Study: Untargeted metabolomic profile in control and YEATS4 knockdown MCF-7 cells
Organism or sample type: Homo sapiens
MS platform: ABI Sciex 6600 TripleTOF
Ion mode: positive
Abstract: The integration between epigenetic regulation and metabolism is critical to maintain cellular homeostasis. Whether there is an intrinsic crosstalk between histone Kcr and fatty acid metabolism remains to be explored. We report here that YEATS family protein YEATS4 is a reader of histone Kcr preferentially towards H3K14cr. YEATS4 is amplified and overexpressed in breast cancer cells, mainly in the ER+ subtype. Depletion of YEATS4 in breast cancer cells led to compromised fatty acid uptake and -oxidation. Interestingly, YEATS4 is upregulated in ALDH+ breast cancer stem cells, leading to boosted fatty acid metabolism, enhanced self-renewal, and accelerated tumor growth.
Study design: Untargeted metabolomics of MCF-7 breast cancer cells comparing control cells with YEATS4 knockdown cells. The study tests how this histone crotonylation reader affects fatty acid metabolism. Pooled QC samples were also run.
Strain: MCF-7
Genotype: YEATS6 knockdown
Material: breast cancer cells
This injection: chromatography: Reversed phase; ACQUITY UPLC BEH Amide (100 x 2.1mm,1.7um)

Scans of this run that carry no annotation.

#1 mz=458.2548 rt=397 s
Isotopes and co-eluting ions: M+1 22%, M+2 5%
70.0680 : 6
112.0907 : 3
115.0923 : 5
116.0744 : 5
129.1063 : 2
172.1137 : 2
175.1228 : 3
197.1101 : 16
255.1558 : 2
301.1598 : 3
308.1458 : 5
315.1919 : 4
326.1617 : 3
343.1880 : 12
361.2030 : 11
440.2502 : 4
447.2339 : 9
458.2560 : 100

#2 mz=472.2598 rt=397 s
70.0692 : 9
84.0858 : 14
114.0588 : 14
116.0729 : 18
129.1047 : 100
147.1157 : 9
183.1618 : 14
197.1062 : 9
226.1257 : 48
244.1426 : 29
262.1533 : 23
326.1769 : 9
343.1907 : 9
361.1896 : 9
374.0586 : 9
375.2010 : 9
458.2500 : 60
472.2545 : 39

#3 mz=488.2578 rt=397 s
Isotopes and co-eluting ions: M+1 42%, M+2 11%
116.0729 : 41
129.1079 : 41
141.1049 : 27
148.0650 : 27
169.1069 : 55
173.0978 : 27
175.1303 : 27
183.1503 : 27
226.1215 : 27
228.1145 : 27
240.1429 : 100
249.1195 : 41
262.1510 : 27
269.1348 : 27
302.1410 : 41
341.1889 : 41
391.2033 : 27
470.2592 : 27

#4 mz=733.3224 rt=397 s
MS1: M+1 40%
102.9855 : 3
119.0442 : 3
143.1607 : 3
158.8874 : 3
184.0797 : 6
193.1349 : 3
204.0925 : 3
236.0983 : 3
237.1576 : 3
240.1472 : 3
259.1063 : 3
266.7355 : 3
289.3470 : 3
293.6949 : 3
314.8726 : 6
488.2723 : 6
635.3492 : 100
653.3499 : 6

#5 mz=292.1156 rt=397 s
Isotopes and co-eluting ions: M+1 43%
68.8930 : 33
81.9143 : 67
82.0645 : 33
84.0471 : 100
120.9006 : 33
121.0320 : 67
124.0813 : 33
146.0522 : 33
147.0015 : 33
148.0410 : 33
166.1665 : 33
184.1712 : 33
194.1264 : 33
218.0813 : 33
218.9601 : 33
223.9879 : 100
232.1096 : 33
241.9823 : 33

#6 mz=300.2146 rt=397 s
52.9108 : 7
67.0577 : 7
69.0728 : 7
70.0656 : 100
81.0466 : 7
88.0134 : 7
89.0674 : 7
95.0632 : 7
96.0909 : 7
98.0613 : 14
112.0877 : 20
116.0714 : 14
126.0569 : 7
133.0952 : 7
138.0499 : 7
203.1039 : 47
223.0949 : 14
241.1632 : 38

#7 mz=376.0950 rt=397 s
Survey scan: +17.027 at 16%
70.0692 : 100
84.0497 : 50
86.1003 : 100
102.0578 : 100
123.0627 : 50
130.0934 : 50
136.0722 : 50
151.0607 : 50
166.0958 : 50
166.8610 : 50
172.2078 : 50
178.0943 : 50
186.0009 : 50
201.1299 : 50
202.1277 : 50
203.1059 : 50
215.1462 : 100
273.0709 : 100

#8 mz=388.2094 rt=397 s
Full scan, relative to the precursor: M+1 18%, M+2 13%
70.0692 : 44
87.0575 : 17
89.0634 : 17
100.0418 : 35
101.0649 : 17
111.0531 : 26
112.0952 : 35
113.0749 : 17
115.0908 : 26
129.0584 : 100
175.1191 : 35
184.0759 : 26
185.0802 : 35
197.1121 : 26
212.1164 : 26
255.1221 : 44
272.1473 : 35
289.1749 : 44

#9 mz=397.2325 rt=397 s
70.0680 : 10
72.0439 : 10
97.0300 : 6
100.0784 : 100
110.0763 : 13
129.1095 : 3
130.0549 : 3
136.0657 : 10
203.1019 : 6
223.1264 : 6
250.1031 : 10
251.1199 : 13
269.1417 : 6
284.1827 : 6
319.9151 : 6
347.2170 : 6
388.2125 : 13
397.2304 : 10

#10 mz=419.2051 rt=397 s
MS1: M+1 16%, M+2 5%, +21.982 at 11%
60.0556 : 10
70.0668 : 20
71.0881 : 15
85.1030 : 10
116.0744 : 15
133.0660 : 10
135.1051 : 5
140.0867 : 5
143.0632 : 5
149.0310 : 10
158.0966 : 15
175.1247 : 58
227.0777 : 15
238.0870 : 10
273.1312 : 15
354.0063 : 10
401.1840 : 15
419.2060 : 100

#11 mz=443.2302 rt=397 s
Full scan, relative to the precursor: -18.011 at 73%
42.9808 : 25
55.9043 : 25
65.8810 : 25
70.0703 : 50
75.0923 : 25
116.0759 : 25
118.9690 : 25
120.0707 : 25
121.9381 : 25
155.0928 : 25
179.0577 : 25
199.1139 : 50
217.1235 : 75
227.1095 : 100
328.1622 : 50
355.9816 : 50
383.0435 : 50
419.2088 : 50

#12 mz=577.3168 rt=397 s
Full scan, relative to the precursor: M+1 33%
61.9214 : 9
64.0719 : 9
112.0639 : 9
118.9537 : 9
126.0222 : 9
159.7975 : 9
180.8392 : 9
199.1159 : 19
242.7896 : 9
280.2894 : 19
294.2202 : 9
308.2124 : 9
310.9324 : 9
330.0846 : 9
351.8940 : 9
406.1422 : 9
429.1977 : 9
577.3148 : 100

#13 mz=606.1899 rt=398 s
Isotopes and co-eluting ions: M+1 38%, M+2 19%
64.0247 : 7
110.0763 : 7
114.9054 : 7
147.1702 : 14
170.8347 : 7
171.0791 : 35
181.9901 : 7
183.1161 : 7
240.0884 : 7
245.0680 : 7
248.0316 : 7
258.0622 : 7
260.9010 : 7
327.6888 : 7
427.1040 : 14
486.1443 : 14
577.3284 : 21
606.1906 : 100

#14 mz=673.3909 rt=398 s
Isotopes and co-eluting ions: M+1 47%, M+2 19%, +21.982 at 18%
85.9192 : 3
93.0447 : 3
100.9844 : 3
155.0876 : 3
156.8127 : 3
196.2193 : 3
225.8046 : 3
260.2069 : 3
268.0063 : 3
276.0632 : 3
302.0580 : 3
316.2207 : 3
340.1436 : 3
514.0657 : 9
629.3625 : 6
649.1359 : 12
666.4077 : 6
673.3988 : 100

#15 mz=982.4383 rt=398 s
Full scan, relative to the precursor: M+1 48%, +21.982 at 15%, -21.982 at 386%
194.0755 : 1
200.1385 : 1
221.2724 : 1
270.3304 : 1
313.1468 : 1
328.2946 : 1
331.1297 : 1
341.6771 : 1
343.9513 : 1
367.0680 : 2
376.0372 : 1
398.7079 : 1
407.8263 : 1
410.3789 : 1
673.3988 : 4
675.1103 : 2
691.3209 : 5
982.4399 : 100

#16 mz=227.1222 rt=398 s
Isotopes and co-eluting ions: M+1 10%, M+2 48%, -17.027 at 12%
83.0631 : 6
93.0489 : 4
95.0661 : 7
110.0764 : 100
122.0764 : 12
156.0816 : 14
164.0898 : 7

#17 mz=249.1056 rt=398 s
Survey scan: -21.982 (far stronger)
41.0362 : 8
43.0195 : 8
44.0506 : 8
52.9558 : 8
55.0554 : 8
70.0669 : 39
74.0620 : 32
83.0644 : 24
84.0446 : 49
95.0674 : 16
100.0265 : 16
102.0593 : 16
110.0749 : 100
112.0417 : 24
122.0811 : 16
156.0816 : 32
178.0625 : 32
231.1131 : 16

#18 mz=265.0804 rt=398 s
42.0343 : 3
70.0681 : 3
81.0467 : 15
122.0764 : 100
144.0500 : 18
196.9702 : 5
220.9027 : 3
223.9902 : 5

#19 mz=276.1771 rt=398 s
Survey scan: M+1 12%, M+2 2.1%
44.0506 : 11
60.0579 : 20
70.0669 : 100
71.0502 : 3
72.0858 : 3
84.0472 : 11
88.0768 : 3
102.0550 : 9
112.0908 : 15
115.0924 : 16
116.0775 : 6
122.0733 : 3
157.1122 : 3
158.0949 : 6
172.1120 : 3
175.1248 : 25
259.1472 : 6
276.1779 : 6

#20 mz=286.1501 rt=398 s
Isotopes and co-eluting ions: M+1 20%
46.0655 : 2
68.9946 : 2
70.0669 : 100
73.0339 : 2
74.0608 : 2
83.0619 : 5
84.0433 : 2
86.0626 : 19
98.0363 : 2
103.0398 : 5
110.0764 : 7
129.0697 : 7
168.0779 : 5
175.1304 : 5
185.0440 : 5
189.0940 : 52
209.0169 : 5
259.1472 : 5

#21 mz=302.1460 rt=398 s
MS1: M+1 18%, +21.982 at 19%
70.0669 : 100
84.0459 : 5
86.0665 : 2
102.0579 : 2
116.0760 : 4
127.0911 : 14
141.1084 : 6
155.0842 : 4
205.0917 : 2
227.1118 : 2
245.1166 : 5

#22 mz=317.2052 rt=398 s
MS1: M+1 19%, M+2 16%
44.0525 : 15
45.0449 : 15
46.0684 : 29
48.9489 : 15
60.0579 : 29
70.0681 : 100
112.0878 : 29
115.0894 : 44
116.0745 : 58
119.0887 : 29
127.0943 : 29
147.0868 : 73
158.0949 : 44
169.1144 : 29
175.1248 : 73
203.1521 : 29
229.1347 : 29
272.1453 : 44

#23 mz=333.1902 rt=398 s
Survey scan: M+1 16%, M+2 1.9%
60.0448 : 14
84.0833 : 79
101.1074 : 6
102.0564 : 13
112.0447 : 18
129.1048 : 100
130.0903 : 50
136.0658 : 15
137.0676 : 11
141.1050 : 8
147.1175 : 36
169.0669 : 12
186.1296 : 22
187.1164 : 17
204.1368 : 39
291.1765 : 6
297.1663 : 12
333.1893 : 15

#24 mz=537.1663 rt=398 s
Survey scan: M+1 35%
60.0448 : 27
84.0820 : 100
99.0576 : 68
129.1064 : 41
141.1084 : 27
147.1226 : 27
148.0719 : 27
169.0669 : 27
204.1449 : 27
227.0737 : 27
235.0244 : 27
261.0716 : 41
281.0643 : 41
282.0783 : 41
416.0529 : 55
421.1134 : 68
519.1642 : 84
537.1601 : 68

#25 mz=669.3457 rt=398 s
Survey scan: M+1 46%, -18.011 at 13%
56.0494 : 9
101.1117 : 9
108.8472 : 9
118.1077 : 9
126.0633 : 17
182.2008 : 9
186.0874 : 17
187.1145 : 26
204.0947 : 100
230.1015 : 9
232.7590 : 9
241.2027 : 9
256.8830 : 9
266.8229 : 9
304.2066 : 26
366.1588 : 58
368.3646 : 17
507.2857 : 34

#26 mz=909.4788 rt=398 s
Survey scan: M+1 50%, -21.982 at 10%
63.0847 : 2
178.1413 : 2
187.1221 : 2
204.0887 : 6
243.1754 : 2
270.8739 : 2
289.0103 : 2
304.1674 : 2
315.0051 : 2
356.7592 : 4
366.1696 : 4
390.2091 : 2
394.2784 : 2
401.0999 : 2
406.3352 : 2
431.1306 : 2
906.6497 : 4
909.4702 : 100

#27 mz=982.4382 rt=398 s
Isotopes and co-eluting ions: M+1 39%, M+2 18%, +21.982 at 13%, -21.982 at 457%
139.0541 : 2
149.9057 : 2
152.9303 : 2
214.0985 : 3
214.7797 : 2
233.1237 : 2
235.1731 : 2
267.2225 : 2
281.0643 : 2
285.3331 : 2
310.9178 : 2
419.7504 : 2
459.5058 : 2
675.1219 : 3
691.3326 : 5
694.2845 : 3
909.4786 : 11
982.4451 : 100

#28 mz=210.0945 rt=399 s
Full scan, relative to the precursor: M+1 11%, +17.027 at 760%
41.0407 : 33
59.0514 : 100
69.0728 : 33
82.0543 : 33
88.0794 : 33
89.9556 : 33
93.0285 : 33
95.0605 : 33
96.1144 : 33
110.0734 : 67
123.0145 : 67
125.0429 : 33
128.1134 : 33
135.9281 : 33
148.0411 : 33
148.1916 : 33
151.8702 : 33
154.1265 : 33

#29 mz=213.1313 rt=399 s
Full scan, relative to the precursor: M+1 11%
70.0668 : 100
116.0729 : 5

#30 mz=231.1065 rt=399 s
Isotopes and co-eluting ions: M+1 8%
70.0668 : 100
